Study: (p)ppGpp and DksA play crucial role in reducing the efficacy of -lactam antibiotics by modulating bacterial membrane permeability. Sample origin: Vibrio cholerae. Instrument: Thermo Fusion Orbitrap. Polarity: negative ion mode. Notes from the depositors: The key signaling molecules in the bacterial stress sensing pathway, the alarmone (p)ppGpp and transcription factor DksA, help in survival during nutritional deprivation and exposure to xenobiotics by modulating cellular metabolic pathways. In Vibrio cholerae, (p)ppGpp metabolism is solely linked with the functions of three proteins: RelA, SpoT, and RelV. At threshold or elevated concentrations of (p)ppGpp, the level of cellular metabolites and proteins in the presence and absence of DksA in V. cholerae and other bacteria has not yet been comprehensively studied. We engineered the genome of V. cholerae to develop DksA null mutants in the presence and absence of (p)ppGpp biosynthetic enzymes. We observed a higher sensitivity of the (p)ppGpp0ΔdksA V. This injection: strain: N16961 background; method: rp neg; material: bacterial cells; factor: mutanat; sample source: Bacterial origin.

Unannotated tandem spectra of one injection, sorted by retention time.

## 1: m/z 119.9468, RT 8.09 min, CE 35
Very strong [>70%]:
61.9881
Weak [<10%]:
116.7402, 112.7089, 92.4717, 69.4498, 66.8326, 66.7890, 64.6136, 55.0111, 54.2904

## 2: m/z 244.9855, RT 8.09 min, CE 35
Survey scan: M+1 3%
Very strong [>70%]:
180.9890
Medium [10-30%]:
204.9896, 111.8561, 68.9953, 61.9880
Weak [<10%]:
58.0843, 51.9974

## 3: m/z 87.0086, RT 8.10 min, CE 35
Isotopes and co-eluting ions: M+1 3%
Very strong [>70%]:
80.2884, 70.9021, 70.4955, 68.6017, 65.4597, 63.7202, 62.7049, 58.7559, 57.9854, 57.1105, 50.5508

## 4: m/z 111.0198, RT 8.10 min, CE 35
Very strong [>70%]:
84.1717, 79.9570, 78.5307, 73.1281, 64.1616, 58.4698, 56.6499
Strong [30-70%]:
60.2178

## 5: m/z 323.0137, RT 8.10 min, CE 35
Very strong [>70%]:
198.9986, 178.9924, 119.9468
Strong [30-70%]:
219.0046, 61.9879
Medium [10-30%]:
192.9891, 129.9752, 102.9565, 95.8677, 51.0511

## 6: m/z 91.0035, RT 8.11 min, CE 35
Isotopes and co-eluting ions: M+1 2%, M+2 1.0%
Very strong [>70%]:
75.8783, 70.6360, 61.9635, 60.2128, 59.1799, 56.1903, 55.8178

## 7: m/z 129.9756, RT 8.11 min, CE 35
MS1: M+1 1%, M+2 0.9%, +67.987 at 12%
Very strong [>70%]:
61.9881

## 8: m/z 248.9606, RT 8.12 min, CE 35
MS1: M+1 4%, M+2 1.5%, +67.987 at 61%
Very strong [>70%]:
112.9853
Weak [<10%]:
242.0331, 240.0901, 222.1717, 140.1520, 136.9094, 118.0422, 92.9197, 61.9879, 57.0217, 55.9789

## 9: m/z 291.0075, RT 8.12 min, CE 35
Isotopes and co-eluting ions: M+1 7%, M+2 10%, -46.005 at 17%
Very strong [>70%]:
186.9986
Strong [30-70%]:
166.9924
Medium [10-30%]:
207.0047, 116.9955
Weak [<10%]:
227.0108, 210.9818, 92.9954, 77.9324, 61.9880

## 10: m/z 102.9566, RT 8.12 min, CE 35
Very strong [>70%]:
91.6574, 90.9570, 87.0256, 85.3247, 83.8077, 79.0748, 76.8053, 74.8332, 70.3038, 55.8150, 51.5464

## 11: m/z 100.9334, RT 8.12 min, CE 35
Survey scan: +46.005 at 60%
Very strong [>70%]:
90.9329, 88.9764, 83.0713, 81.7913, 73.6659, 73.2255, 57.4743, 55.7195, 55.3305

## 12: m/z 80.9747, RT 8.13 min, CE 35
Very strong [>70%]:
77.8167, 71.8294, 54.1362, 53.7789
Strong [30-70%]:
73.6281

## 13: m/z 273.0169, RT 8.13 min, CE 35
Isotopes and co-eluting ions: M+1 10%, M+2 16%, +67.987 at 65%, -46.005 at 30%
Very strong [>70%]:
169.0082, 149.0016, 61.9879
Strong [30-70%]:
180.9892, 163.8176, 128.9952, 92.9951
Medium [10-30%]:
140.8608, 129.0008

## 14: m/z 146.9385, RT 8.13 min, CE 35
Very strong [>70%]:
61.9881

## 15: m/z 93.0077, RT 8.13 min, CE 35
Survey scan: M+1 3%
Very strong [>70%]:
76.8933, 76.2528, 71.3226, 65.8710, 65.1000, 58.8045

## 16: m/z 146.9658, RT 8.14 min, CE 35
Very strong [>70%]:
61.9881

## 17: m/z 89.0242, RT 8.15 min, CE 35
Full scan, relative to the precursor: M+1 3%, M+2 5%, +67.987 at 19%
Very strong [>70%]:
89.0242
Medium [10-30%]:
85.1336, 80.9042, 78.1315, 72.3150, 58.6843, 58.6818, 56.2265, 55.2858, 51.3861

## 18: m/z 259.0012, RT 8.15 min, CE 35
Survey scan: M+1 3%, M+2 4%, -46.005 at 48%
Very strong [>70%]:
154.9922
Strong [30-70%]:
174.9983, 146.9382, 102.9485, 61.9879
Medium [10-30%]:
198.9821, 195.0050
Weak [<10%]:
191.9466, 147.8304, 94.0786, 72.9171

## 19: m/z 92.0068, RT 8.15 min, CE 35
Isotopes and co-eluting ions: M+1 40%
Very strong [>70%]:
88.9114, 68.4039, 64.1290, 56.4334, 56.3795, 54.0916

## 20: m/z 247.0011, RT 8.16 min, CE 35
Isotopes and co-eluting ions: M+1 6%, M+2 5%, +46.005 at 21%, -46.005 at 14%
Very strong [>70%]:
176.9978, 94.9945, 92.9956
Medium [10-30%]:
163.1163, 109.0969, 106.1313, 81.0617, 68.9954

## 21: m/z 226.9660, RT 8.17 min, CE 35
Very strong [>70%]:
130.9834
Strong [30-70%]:
162.9984, 158.9783, 142.9922, 102.9882, 92.9954
Medium [10-30%]:
189.8155, 150.0092, 150.0025, 149.9952, 149.9880, 118.0308, 117.1444, 116.9952, 88.9355, 86.9933, 72.0303
Weak [<10%]:
158.0824, 131.9229

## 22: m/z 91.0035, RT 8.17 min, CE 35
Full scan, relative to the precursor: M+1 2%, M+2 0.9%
Very strong [>70%]:
89.3787, 83.1947, 72.8191, 69.4458

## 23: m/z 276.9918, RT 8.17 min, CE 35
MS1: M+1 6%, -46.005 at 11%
Very strong [>70%]:
192.9891
Weak [<10%]:
220.0407, 212.9955, 212.2622, 208.9362, 188.9000, 186.0858, 170.9874, 131.0041, 61.9880, 60.0813, 59.0856

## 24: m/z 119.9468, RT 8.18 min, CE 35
Very strong [>70%]:
61.9881
Weak [<10%]:
109.3601, 102.2611, 98.2412, 82.5830, 66.8064, 66.3325, 58.0132, 51.6191, 51.0636

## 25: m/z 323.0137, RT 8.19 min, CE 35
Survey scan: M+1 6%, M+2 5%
Very strong [>70%]:
198.9983, 178.9925
Strong [30-70%]:
219.0049, 119.9469, 61.9881
Medium [10-30%]:
239.0112, 200.9591, 102.9565
Weak [<10%]:
201.9572, 194.9867, 192.9891, 159.0585, 97.0348, 86.0543, 62.0466, 50.9446

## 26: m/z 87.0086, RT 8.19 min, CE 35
Very strong [>70%]:
67.1212, 60.5889, 54.7206, 54.1551, 50.3156

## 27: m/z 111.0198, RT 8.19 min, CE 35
Very strong [>70%]:
111.0196, 90.9096, 79.9570, 71.0171, 65.9920

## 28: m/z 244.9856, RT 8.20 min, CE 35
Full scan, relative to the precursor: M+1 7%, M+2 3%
Very strong [>70%]:
180.9890
Medium [10-30%]:
204.9892, 150.0084, 150.0013, 68.9954
Weak [<10%]:
198.1222, 169.8260, 150.0289, 150.0224, 150.0151, 124.8482, 112.9050, 101.9389

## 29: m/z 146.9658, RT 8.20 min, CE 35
Very strong [>70%]:
61.9881

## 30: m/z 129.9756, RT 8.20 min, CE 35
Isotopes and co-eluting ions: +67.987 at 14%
Very strong [>70%]:
61.9881
